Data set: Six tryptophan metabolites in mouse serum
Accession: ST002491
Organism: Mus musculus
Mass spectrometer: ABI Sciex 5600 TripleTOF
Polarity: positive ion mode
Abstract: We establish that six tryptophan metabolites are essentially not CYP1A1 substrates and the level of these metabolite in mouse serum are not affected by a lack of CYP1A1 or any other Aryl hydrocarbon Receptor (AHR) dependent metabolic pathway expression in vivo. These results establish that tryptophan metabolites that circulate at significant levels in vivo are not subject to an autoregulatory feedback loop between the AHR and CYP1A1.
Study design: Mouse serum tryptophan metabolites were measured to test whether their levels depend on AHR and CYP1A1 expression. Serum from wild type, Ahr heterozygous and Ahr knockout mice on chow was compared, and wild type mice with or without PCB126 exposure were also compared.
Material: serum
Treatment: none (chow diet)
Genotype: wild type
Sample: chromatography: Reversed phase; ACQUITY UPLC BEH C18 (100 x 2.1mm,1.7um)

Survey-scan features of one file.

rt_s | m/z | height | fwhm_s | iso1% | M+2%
10 | 111.9682 | 3.1e1 | 23 | - | -
16 | 341.0936 | 8.0e1 | 28 | - | -
18 | 91.0541 | 3.5e1 | 41 | - | -
18 | 348.0740 | 2.8e1 | 16 | - | -
21 | 183.0747 | 5.7e1 | 28 | - | -
21 | 384.2518 | 5.2e1 | 16 | - | -
21 | 333.8089 | 4.6e1 | 23 | - | -
21 | 253.1804 | 4.4e1 | 23 | - | -
21 | 144.9819 | 2.4e1 | 31 | - | -
21 | 75.0255 | 2.2e1 | 18 | - | -
23 | 400.7565 | 8.4e1 | 18 | - | -
23 | 277.2175 | 8.1e1 | 10 | - | -
23 | 219.8975 | 5.7e1 | 28 | - | -
23 | 113.9389 | 3.8e1 | 41 | - | -
23 | 314.1451 | 2.9e1 | 21 | - | -
26 | 309.2043 | 1.8e2 | 21 | - | -
26 | 62.8651 | 8.0e1 | 26 | - | -
26 | 177.9127 | 8.0e1 | 23 | - | -
26 | 343.8374 | 7.7e1 | 23 | - | -
26 | 99.0445 | 7.5e1 | 13 | - | -
26 | 414.2723 | 6.8e1 | 26 | - | -
26 | 159.1119 | 5.9e1 | 21 | - | -
26 | 174.9877 | 4.6e1 | 28 | - | -
26 | 121.0643 | 4.6e1 | 31 | - | -
26 | 152.9616 | 2.2e1 | 36 | - | -
29 | 181.0922 | 3.0e1 | 21 | - | -
29 | 68.9817 | 2.6e1 | 31 | - | -
31 | 297.0826 | 7.7e1 | 41 | - | -
31 | 209.9419 | 6.7e1 | 36 | - | -
31 | 223.0627 | 5.3e1 | 41 | - | -
31 | 262.8566 | 5.3e1 | 21 | - | -
31 | 116.9731 | 4.2e1 | 31 | - | -
31 | 143.0813 | 3.9e1 | 23 | - | -
31 | 60.0442 | 3.9e1 | 23 | - | -
34 | 369.3519 | 7.3e1 | 21 | - | -
34 | 221.1522 | 5.8e1 | 34 | - | -
34 | 332.0952 | 5.5e1 | 18 | - | -
34 | 165.0905 | 4.4e1 | 18 | - | -
34 | 309.8420 | 4.3e1 | 18 | - | -
34 | 172.9761 | 3.0e1 | 21 | - | -
34 | 147.1137 | 2.2e1 | 21 | - | -
36 | 331.8130 | 8.2e1 | 36 | - | -
36 | 257.2471 | 6.5e1 | 18 | - | -
36 | 255.8340 | 6.0e1 | 23 | - | -
36 | 356.2785 | 5.3e1 | 28 | - | -
36 | 215.1288 | 5.3e1 | 23 | - | -
36 | 338.8414 | 5.0e1 | 21 | - | -
36 | 114.0905 | 4.2e1 | 44 | - | -
36 | 241.2513 | 3.6e1 | 21 | - | -
36 | 64.0035 | 3.5e1 | 13 | - | -
39 | 275.1606 | 8.7e1 | 16 | - | -
39 | 295.8384 | 8.1e1 | 18 | - | -
39 | 201.0862 | 3.6e1 | 26 | - | -
39 | 177.0553 | 2.9e1 | 21 | - | -
42 | 129.9546 | 3.0e1 | 16 | - | -
44 | 361.2342 | 5.6e1 | 26 | - | -
44 | 311.8782 | 5.4e1 | 28 | - | -
44 | 273.8929 | 4.8e1 | 16 | - | -
47 | 194.1169 | 1.2e3 | 10 | - | -
47 | 234.9456 | 7.4e1 | 41 | - | -
47 | 327.0799 | 5.6e1 | 44 | - | -
47 | 453.7866 | 4.6e1 | 18 | - | -
47 | 274.0940 | 4.4e1 | 16 | - | -
47 | 386.1521 | 4.3e1 | 16 | - | -
47 | 138.9717 | 4.0e1 | 13 | - | -
47 | 102.0907 | 3.3e1 | 16 | - | -
47 | 185.0560 | 3.0e1 | 13 | - | -
47 | 139.1094 | 2.9e1 | 23 | - | -
49 | 55.0075 | 1.4e2 | 13 | - | -
52 | 146.1648 | 9.7e2 | 10 | - | -
62 | 156.0422 | 8.6e2 | 18 | - | -
67 | 214.0535 | 1.1e3 | 8 | - | -
67 | 246.3344 | 9.6e2 | 10 | - | -
67 | 145.0487 | 9.1e2 | 8 | - | -
70 | 187.0577 | 9.6e2 | 10 | - | -
73 | 270.9677 | 3.7e2 | 10 | - | -
73 | 283.0215 | 2.4e2 | 10 | - | -
75 | 112.0498 | 1.0e3 | 8 | - | -
75 | 98.9838 | 6.4e2 | 23 | - | -
75 | 405.1621 | 4.4e2 | 13 | - | -
78 | 157.0105 | 1.0e3 | 13 | - | -
78 | 323.0079 | 5.3e2 | 10 | - | -
80 | 333.0863 | 9.6e2 | 13 | - | -
80 | 131.9295 | 3.9e2 | 21 | - | -
83 | 62.9897 | 1.0e3 | 8 | - | -
83 | 155.0431 | 9.4e2 | 8 | - | -
83 | 453.0266 | 4.5e2 | 16 | - | -
86 | 53.0130 | 4.1e2 | 16 | - | -
88 | 343.1631 | 1.1e3 | 18 | - | -
88 | 330.0721 | 9.5e2 | 16 | - | -
88 | 192.0324 | 4.8e2 | 21 | - | -
88 | 85.0277 | 4.3e2 | 13 | - | -
88 | 139.0493 | 2.2e2 | 13 | - | -
91 | 426.0075 | 1.2e3 | 13 | - | -
93 | 113.9631 | 5.0e2 | 34 | - | -
96 | 361.0041 | 7.4e2 | 16 | - | -
96 | 362.0093 | 4.4e2 | 23 | - | -
99 | 326.0577 | 1.2e3 | 8 | - | -
99 | 711.1243 | 9.7e2 | 8 | - | -
99 | 84.0441 | 8.0e2 | 8 | - | -
99 | 160.1324 | 7.4e2 | 10 | - | -
101 | 162.0745 | 6.2e2 | 8 | - | -
101 | 122.9648 | 1.9e2 | 16 | - | -
101 | 116.0699 | 1.3e2 | 39 | - | -
106 | 353.0168 | 8.8e2 | 8 | - | -
106 | 241.1550 | 6.4e2 | 18 | - | -
106 | 327.0800 | 3.6e2 | 10 | - | -
106 | 172.9531 | 2.4e2 | 8 | - | -
106 | 156.9808 | 2.2e2 | 13 | - | -
106 | 242.1564 | 2.0e2 | 10 | - | -
106 | 413.2635 | 1.4e2 | 13 | - | -
106 | 171.9896 | 1.1e2 | 10 | - | -
109 | 142.9390 | 1.4e2 | 13 | - | -
109 | 190.9604 | 1.3e2 | 10 | - | -
109 | 171.0640 | 1.3e2 | 16 | - | -
111 | 231.0832 | 7.8e2 | 8 | - | -
111 | 455.0906 | 6.7e2 | 21 | 30 | -
111 | 297.1440 | 1.3e2 | 10 | - | -
111 | 156.9634 | 8.5e1 | 13 | - | -
111 | 236.9413 | 7.2e1 | 10 | - | -
111 | 217.1058 | 6.9e1 | 13 | - | -
114 | 113.1063 | 1.7e2 | 21 | - | -
114 | 324.1044 | 1.5e2 | 8 | - | -
114 | 341.0929 | 1.4e2 | 13 | - | -
114 | 182.9856 | 9.2e1 | 10 | - | -
114 | 139.9620 | 9.2e1 | 10 | - | -
114 | 97.0280 | 5.5e1 | 13 | - | -
117 | 141.9583 | 9.4e2 | 18 | - | -
119 | 154.0474 | 2.2e2 | 13 | - | -
122 | 137.0452 | 6.3e2 | 21 | - | -
122 | 291.1044 | 4.8e2 | 18 | - | -
124 | 263.0207 | 8.8e2 | 8 | - | -
124 | 127.0364 | 7.4e2 | 13 | - | -
124 | 204.9797 | 6.8e2 | 13 | - | -
124 | 217.9875 | 5.5e2 | 13 | - | -
124 | 307.0445 | 4.5e2 | 13 | - | -
124 | 149.0196 | 4.4e2 | 13 | - | -
124 | 360.9907 | 4.3e2 | 13 | - | -
124 | 361.1189 | 3.9e2 | 13 | - | -
124 | 203.9714 | 3.5e2 | 21 | - | -
124 | 140.0679 | 3.3e2 | 41 | - | -
124 | 175.9755 | 3.0e2 | 13 | - | -
124 | 87.0436 | 2.3e2 | 8 | - | -
124 | 359.9855 | 2.3e2 | 16 | - | -
124 | 290.0693 | 2.0e2 | 16 | - | -
124 | 256.9432 | 1.9e2 | 21 | - | -
124 | 302.0956 | 1.5e2 | 8 | - | -
124 | 194.9505 | 1.0e2 | 18 | - | -
127 | 154.0832 | 1.2e3 | 10 | - | -
127 | 428.0798 | 8.8e2 | 16 | 28 | -
127 | 69.0693 | 6.5e2 | 13 | - | -
127 | 176.0652 | 6.2e2 | 10 | - | -
127 | 174.1240 | 2.3e2 | 10 | - | -
127 | 451.0953 | 2.0e2 | 21 | - | -
127 | 157.9662 | 1.5e2 | 10 | - | -
127 | 199.9999 | 1.5e2 | 18 | - | -
127 | 161.9615 | 1.4e2 | 13 | - | -
127 | 217.0006 | 1.3e2 | 16 | - | -
127 | 156.0414 | 7.7e1 | 16 | - | -
127 | 154.9657 | 7.3e1 | 18 | - | -
127 | 84.0438 | 5.4e1 | 34 | - | -
130 | 136.0389 | 7.3e2 | 8 | - | -
130 | 185.0415 | 4.1e2 | 13 | - | -
130 | 247.9604 | 2.4e2 | 16 | - | -
130 | 145.0489 | 2.2e2 | 10 | - | -
130 | 323.0045 | 2.0e2 | 23 | - | -
130 | 163.0756 | 1.7e2 | 13 | - | -
130 | 88.8016 | 1.2e2 | 18 | - | -
130 | 143.9578 | 1.2e2 | 26 | - | -
130 | 55.9340 | 1.2e2 | 127 | - | -
130 | 99.9682 | 1.1e2 | 23 | - | -
130 | 53.8442 | 5.4e1 | 18 | - | -
132 | 175.0471 | 9.7e2 | 10 | - | -
132 | 86.0600 | 4.9e2 | 8 | - | -
132 | 257.1458 | 1.8e2 | 18 | - | -
132 | 279.0939 | 1.1e2 | 36 | - | -
132 | 110.0081 | 9.9e1 | 31 | - | -
132 | 71.9283 | 7.6e1 | 21 | - | -
135 | 313.1422 | 1.7e2 | 18 | - | -
135 | 189.0070 | 6.9e1 | 18 | - | -
137 | 128.0701 | 3.1e2 | 10 | - | -
140 | 155.0827 | 5.1e2 | 10 | - | -
140 | 135.4494 | 4.2e2 | 16 | - | -
140 | 167.4159 | 3.8e2 | 10 | - | -
140 | 131.6905 | 2.9e2 | 13 | - | -
140 | 115.0095 | 1.4e2 | 21 | - | -
140 | 85.8316 | 1.4e2 | 23 | - | -
140 | 77.3423 | 6.5e1 | 16 | - | -
143 | 158.9611 | 1.0e3 | 26 | - | -
143 | 178.1050 | 8.4e2 | 8 | - | -
143 | 232.0248 | 4.6e2 | 13 | - | -
143 | 98.9841 | 3.4e2 | 13 | - | -
143 | 119.0873 | 1.9e2 | 13 | - | -
143 | 161.0959 | 1.6e2 | 119 | - | -
143 | 62.8660 | 1.3e2 | 16 | - | -
143 | 56.0486 | 1.3e2 | 10 | - | -
145 | 353.1967 | 1.1e3 | 10 | - | -
145 | 391.2839 | 4.1e2 | 39 | - | -
145 | 131.9292 | 3.3e2 | 18 | - | -
145 | 149.0244 | 3.2e2 | 10 | - | -
